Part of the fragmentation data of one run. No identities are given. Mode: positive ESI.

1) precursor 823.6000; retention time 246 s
184.0724(3)
256.2633(3)
640.5291(15)
764.5226(17)
805.5554(2)
823.5944(100)

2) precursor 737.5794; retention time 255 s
184.0733(3)
256.2639(4)
554.5153(17)
678.5071(18)
737.5807(100)

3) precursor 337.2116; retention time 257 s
59.0628(100)
337.2146(56)

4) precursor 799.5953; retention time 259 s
149.0220(1)
184.0722(4)
256.2627(3)
391.2850(2)
392.2881(3)
616.5282(14)
640.5002(1)
658.5127(1)
740.5229(16)
781.5530(6)
799.5917(100)

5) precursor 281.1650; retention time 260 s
121.0284(5)
149.0230(57)
150.0248(80)
151.0276(100)
206.0902(6)
207.0912(18)
281.1644(30)

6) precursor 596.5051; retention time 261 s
133.0847(2)
323.2922(2)
529.4722(2)
561.4525(16)
578.3643(2)
578.4763(2)
579.3491(4)
579.4846(36)
596.5054(100)

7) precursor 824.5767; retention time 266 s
184.0728(13)
665.5152(10)
683.5271(2)
788.5267(2)
806.5675(46)
824.5695(100)

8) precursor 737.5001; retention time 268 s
184.0722(6)
285.2437(3)
311.2631(4)
312.2543(5)
338.2717(3)
373.2344(2)
374.2310(2)
400.3351(2)
505.4571(2)
554.5186(6)
596.4773(14)
619.1942(2)
677.4603(4)
678.5013(2)
678.5268(2)
719.4451(2)
720.4898(3)
737.5013(100)

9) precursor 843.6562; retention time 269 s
184.0718(80)
185.0747(9)
359.2551(13)
387.2876(18)
807.5643(4)
825.5776(100)

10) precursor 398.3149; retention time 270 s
86.0971(5)
125.0011(6)
184.0728(65)
185.0784(4)
254.2466(4)
256.2625(25)
300.2953(7)
338.3386(14)
339.3443(5)
349.3027(9)
363.3233(5)
381.3178(6)
381.3382(5)
381.3706(28)
398.3141(100)

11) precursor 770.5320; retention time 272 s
184.0724(12)
375.2503(3)
585.4885(2)
711.4583(4)
734.5186(3)
752.5464(35)
770.5381(100)

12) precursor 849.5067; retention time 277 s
184.0724(14)
385.2726(100)
462.2343(6)
465.2648(5)
551.3131(11)
572.4935(4)
751.5820(4)
751.6236(6)
789.5255(4)
790.5208(6)
831.5068(13)
831.5674(23)

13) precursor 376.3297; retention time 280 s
86.0976(7)
124.9997(9)
184.0728(100)
185.0756(4)
256.2631(73)
257.2672(9)
312.2872(4)

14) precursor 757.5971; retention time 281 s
184.0733(3)
365.2641(2)
375.2597(2)
376.2541(2)
376.2740(2)
393.2794(2)
394.2507(2)
574.4819(2)
574.5351(28)
599.3768(2)
616.4984(5)
698.5298(16)
721.4724(2)
721.4997(2)
739.4799(2)
739.5099(11)
739.5396(2)
757.5992(100)

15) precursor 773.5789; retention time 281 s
184.0730(1)
590.5129(21)
714.5031(29)
773.5768(100)

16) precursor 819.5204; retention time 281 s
337.2727(74)
361.2729(8)
385.2737(52)
647.5032(5)
801.5049(9)
819.5259(100)

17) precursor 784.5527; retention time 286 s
184.0729(10)
364.2596(2)
375.2543(2)
403.2854(4)
526.2897(1)
544.3022(2)
625.5204(4)
643.4734(2)
643.5273(4)
666.4521(2)
726.5129(6)
766.5519(34)
784.5574(100)

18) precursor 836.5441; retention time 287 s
337.2746(62)
361.2745(100)
385.2756(49)
647.5020(4)
801.5081(18)
819.5217(48)
836.5517(70)

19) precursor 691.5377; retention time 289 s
184.0719(17)
301.1403(28)
413.2654(100)
691.5324(76)

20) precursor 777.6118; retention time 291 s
184.0723(4)
256.2626(3)
594.5447(15)
718.5377(17)
759.5740(1)
777.6094(100)

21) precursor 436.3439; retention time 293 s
57.0737(6)
71.0876(10)
85.1030(8)
127.1458(9)
149.0234(92)
167.0339(7)
217.0535(5)
261.1457(6)
275.1622(14)
279.1532(5)
293.1815(5)
353.1820(7)
377.1267(19)
391.2835(59)
419.3172(100)
436.3406(97)

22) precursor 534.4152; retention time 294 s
149.0211(2)
239.1213(1)
256.2619(29)
397.0578(2)
427.0805(2)
461.4311(1)
474.2881(2)
476.2527(1)
516.4482(3)
517.3932(1)
534.4205(100)

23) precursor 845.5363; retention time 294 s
184.0719(3)
359.2613(1)
361.2719(11)
363.2878(18)
385.2710(14)
387.2876(17)
508.2424(1)
662.4900(3)
665.4568(1)
673.5183(1)
786.4791(5)
787.5456(2)
787.5819(2)
809.5364(1)
827.4992(1)
827.5411(4)
827.6000(2)
845.5404(100)

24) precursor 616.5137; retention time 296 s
59.0628(4)
213.1109(1)
279.1540(2)
338.3479(3)
343.1816(1)
439.3976(1)
441.3186(2)
453.3518(3)
498.1460(4)
557.1673(12)
558.4589(1)
581.3418(1)
581.4065(1)
581.4359(2)
581.4609(2)
599.3867(2)
599.4340(3)
616.5132(100)

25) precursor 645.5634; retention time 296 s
59.0614(1)
88.1128(7)
105.0678(1)
367.2335(1)
460.2699(2)
525.9028(1)
558.4538(3)
564.4342(1)
610.4571(5)
610.5015(1)
628.4166(1)
628.4586(2)
628.4863(1)
645.5642(100)

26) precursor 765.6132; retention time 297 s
184.0743(5)
256.2630(3)
279.2682(2)
280.2665(1)
364.2575(1)
365.2682(1)
401.2714(6)
402.2734(8)
405.2574(1)
580.5380(3)
582.5455(14)
624.5045(16)
705.4343(1)
705.4882(1)
706.5392(16)
747.4810(1)
747.5187(6)
765.6087(100)

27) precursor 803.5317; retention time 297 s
184.0721(21)
185.0783(5)
337.2745(6)
387.2920(5)
413.2660(100)
618.5158(7)
620.5504(7)
644.5227(4)
744.5532(9)
760.4335(4)
785.5859(60)

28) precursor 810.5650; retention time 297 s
184.0724(29)
752.5239(29)
792.5908(100)

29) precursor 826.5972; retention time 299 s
184.0719(12)
325.2725(9)
387.2878(9)
667.5255(3)
685.5392(2)
808.5798(30)
809.5333(3)
826.5888(100)

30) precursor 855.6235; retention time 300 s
184.0720(24)
256.2603(8)
257.2621(7)
505.2269(5)
652.5299(9)
670.5565(21)
671.5799(18)
672.5839(69)
795.4987(26)
795.5580(10)
795.5852(12)
796.5693(100)
797.5496(10)
837.5459(7)
837.5756(8)
837.6079(11)

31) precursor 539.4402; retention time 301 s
149.0941(10)
163.1144(4)
189.0874(7)
191.1046(19)
206.1183(10)
208.1357(7)
252.1192(19)
261.1097(6)
505.3896(6)
522.4158(100)
539.4464(40)

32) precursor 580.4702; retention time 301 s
59.0633(2)
104.1079(3)
184.0684(1)
256.2619(1)
301.1423(13)
302.1425(16)
439.3276(1)
563.4987(1)
580.4707(100)

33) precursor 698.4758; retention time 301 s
335.2196(7)
514.4574(9)
515.4614(52)
638.4548(11)
639.4544(100)

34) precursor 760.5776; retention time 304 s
184.0729(21)
575.4990(2)
601.5223(2)
700.4940(6)
702.5093(43)
760.5847(100)

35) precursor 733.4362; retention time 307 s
59.0625(5)
184.0732(90)
455.3112(15)
548.4777(31)
592.5034(36)
616.1927(4)
675.5430(100)
698.5614(4)
700.4954(4)
715.5529(27)
716.5153(8)

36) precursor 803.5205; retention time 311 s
184.0720(34)
185.0752(5)
311.2368(7)
337.2749(5)
339.2883(100)
385.2722(42)
413.2661(59)
620.5582(7)
744.5527(5)
785.5065(12)
785.5836(52)

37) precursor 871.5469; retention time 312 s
184.0716(4)
385.2722(21)
387.2899(15)
389.3059(36)
519.4897(4)
520.4922(4)
699.5395(3)
813.5880(4)
853.5529(8)
871.5557(100)

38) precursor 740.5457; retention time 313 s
184.0735(98)
350.3333(6)
359.2624(21)
361.2703(16)
364.2600(20)
377.2652(7)
502.2777(6)
502.2945(10)
551.4895(13)
557.4373(7)
599.4518(7)
599.4822(20)
599.5250(11)
625.5278(15)
681.4110(6)
681.4459(26)
722.5131(100)
723.5189(11)

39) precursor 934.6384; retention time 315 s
415.1740(4)
471.2372(5)
527.3007(10)
563.2261(3)
581.2365(6)
583.3652(2)
619.2881(2)
637.2994(7)
639.4227(2)
675.3519(6)
693.3598(12)
731.4201(8)
749.4230(20)
805.4861(6)
843.5529(2)
861.5419(2)
899.5900(1)
934.6390(100)

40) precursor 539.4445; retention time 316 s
149.0992(11)
190.1298(5)
191.1047(20)
206.1177(11)
208.1371(9)
234.1118(10)
252.1206(22)
261.1175(5)
443.3768(7)
487.3808(8)
522.4115(100)
539.4443(63)

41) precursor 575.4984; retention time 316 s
149.0230(17)
150.0245(8)
205.0860(12)
206.0886(6)
265.2529(2)
279.1590(24)
280.1629(20)
296.1885(1)
407.1907(1)
411.3166(1)
484.4197(2)
557.4731(2)
558.4478(2)
575.5022(100)

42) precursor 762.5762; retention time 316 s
184.0730(16)
704.5222(100)
762.5737(23)

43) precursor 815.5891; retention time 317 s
339.2901(100)
340.2930(88)
361.2741(60)
362.2768(67)
626.5267(7)
762.5152(5)
780.5266(25)
798.5343(75)

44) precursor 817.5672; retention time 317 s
184.0752(5)
339.2919(21)
340.2938(30)
341.2983(13)
342.2927(6)
361.2739(7)
362.2795(10)
363.2851(19)
364.2937(19)
628.5421(3)
730.5546(2)
757.4572(3)
758.4191(5)
782.5247(4)
799.5648(4)
799.6202(3)
800.5485(24)
817.5646(100)

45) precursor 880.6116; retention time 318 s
184.0744(35)
314.2710(11)
339.2896(17)
387.2784(10)
599.5090(19)
600.4899(11)
600.5190(14)
601.5090(70)
602.5245(47)
603.5143(94)
695.5417(11)
726.4745(11)
779.5279(14)
780.5305(12)
822.5669(100)
862.5612(16)
862.6204(40)
863.5493(77)

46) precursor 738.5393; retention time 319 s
184.0723(29)
549.4879(100)
721.5010(5)

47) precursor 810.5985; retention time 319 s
184.0722(15)
624.5012(3)
625.5124(18)
651.5366(8)
669.4911(2)
669.5399(3)
792.5836(55)
810.5897(100)

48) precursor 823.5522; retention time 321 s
184.0715(6)
339.2892(70)
365.3056(4)
387.2893(52)
651.5430(3)
805.5385(4)
823.5621(100)

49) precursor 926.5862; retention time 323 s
649.5200(100)
909.5558(16)
926.5947(40)

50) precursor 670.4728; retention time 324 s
119.0849(16)
413.3256(8)
515.3870(5)
533.3779(15)
635.4452(4)
653.4417(100)
670.4691(76)

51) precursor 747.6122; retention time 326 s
184.0723(28)
301.1403(5)
575.5049(31)
689.5587(100)
747.6012(34)

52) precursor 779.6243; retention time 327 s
184.0725(12)
185.0756(1)
256.2630(3)
325.2754(1)
326.2769(1)
339.2917(1)
340.2957(1)
596.4570(1)
596.5612(13)
692.5240(8)
720.5538(16)
762.5241(1)
779.6246(100)

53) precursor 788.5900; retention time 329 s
184.0727(15)
599.5038(23)
730.5391(100)
788.5856(25)

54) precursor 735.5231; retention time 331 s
184.0725(16)
549.4808(9)
550.4923(100)
595.4719(8)
617.1784(7)
659.5753(4)
717.5607(19)

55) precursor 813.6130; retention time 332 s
184.0722(19)
626.5225(4)
627.5265(6)
628.5322(16)
730.5399(10)
754.5479(8)
755.5428(100)
795.5997(13)
813.6011(90)

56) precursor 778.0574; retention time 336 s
146.9811(9)
184.0724(19)
538.2992(8)
573.4827(19)
583.5099(6)
595.4687(81)
719.4644(100)
719.5435(21)
720.5435(59)
757.5543(5)

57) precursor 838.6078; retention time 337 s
184.0726(12)
653.5394(4)
780.5529(100)
838.6044(25)

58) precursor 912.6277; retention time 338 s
184.0731(9)
635.5388(39)
854.5689(100)
895.5684(12)
912.6191(33)

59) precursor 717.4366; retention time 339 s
184.0729(100)
699.5786(26)
717.4468(14)

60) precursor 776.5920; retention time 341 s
184.0726(16)
339.2896(12)
340.2934(12)
718.5384(100)

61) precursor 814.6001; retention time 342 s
184.0730(24)
756.5540(94)
814.5966(100)

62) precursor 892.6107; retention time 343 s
387.2868(14)
389.3045(100)
391.3198(17)
615.5308(18)
857.5726(10)
875.5757(27)
892.6089(52)

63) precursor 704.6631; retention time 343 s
86.0973(4)
124.9993(10)
184.0723(100)
184.9609(6)
185.0746(44)
686.5671(22)
702.3318(9)

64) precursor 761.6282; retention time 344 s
184.0726(24)
703.5760(100)
761.6265(17)

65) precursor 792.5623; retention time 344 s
184.0726(13)
337.2753(3)
339.2895(56)
341.3055(3)
705.5831(2)
757.5416(4)
775.5510(13)
792.5588(100)

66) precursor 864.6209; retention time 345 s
184.0727(16)
806.5715(100)

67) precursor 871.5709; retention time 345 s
611.5405(100)
871.5643(33)

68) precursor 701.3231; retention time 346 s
184.0746(100)
185.0743(12)
560.4622(10)
560.4844(15)
683.5743(12)

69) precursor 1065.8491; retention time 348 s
184.0732(15)
542.4907(5)
666.4808(11)
703.5748(100)
704.5771(16)
725.5582(62)
726.5598(14)
1065.8470(17)

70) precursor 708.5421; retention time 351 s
124.9992(2)
184.0721(39)
185.0752(23)
186.0770(13)
706.2825(3)
708.5431(100)

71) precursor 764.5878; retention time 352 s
184.0729(51)
577.5176(6)
578.5212(8)
579.5264(38)
623.5029(29)
706.5375(100)

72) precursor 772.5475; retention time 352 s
184.0717(7)
185.0726(2)
186.0757(1)
195.0020(2)
269.2280(1)
361.2746(1)
577.5161(12)
578.5101(1)
579.5317(1)
586.5323(1)
587.5024(1)
587.5355(4)
631.5299(10)
712.5474(1)
714.5351(1)
754.4784(1)
754.5698(1)
772.5554(100)

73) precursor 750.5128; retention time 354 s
184.0733(14)
359.2606(11)
392.2914(6)
523.4778(5)
565.5193(14)
577.5280(10)
578.5198(100)
609.4919(64)
692.5326(6)

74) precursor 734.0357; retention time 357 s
124.9997(6)
184.0728(100)
185.0757(43)
186.0776(15)
732.2142(4)

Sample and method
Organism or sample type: Mus musculus
Study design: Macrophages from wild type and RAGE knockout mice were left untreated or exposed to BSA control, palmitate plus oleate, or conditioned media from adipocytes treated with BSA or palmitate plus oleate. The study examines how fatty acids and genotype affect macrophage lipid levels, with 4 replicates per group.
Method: QTOF positive mode
Material: macrophages
Genotype: wild type
Project: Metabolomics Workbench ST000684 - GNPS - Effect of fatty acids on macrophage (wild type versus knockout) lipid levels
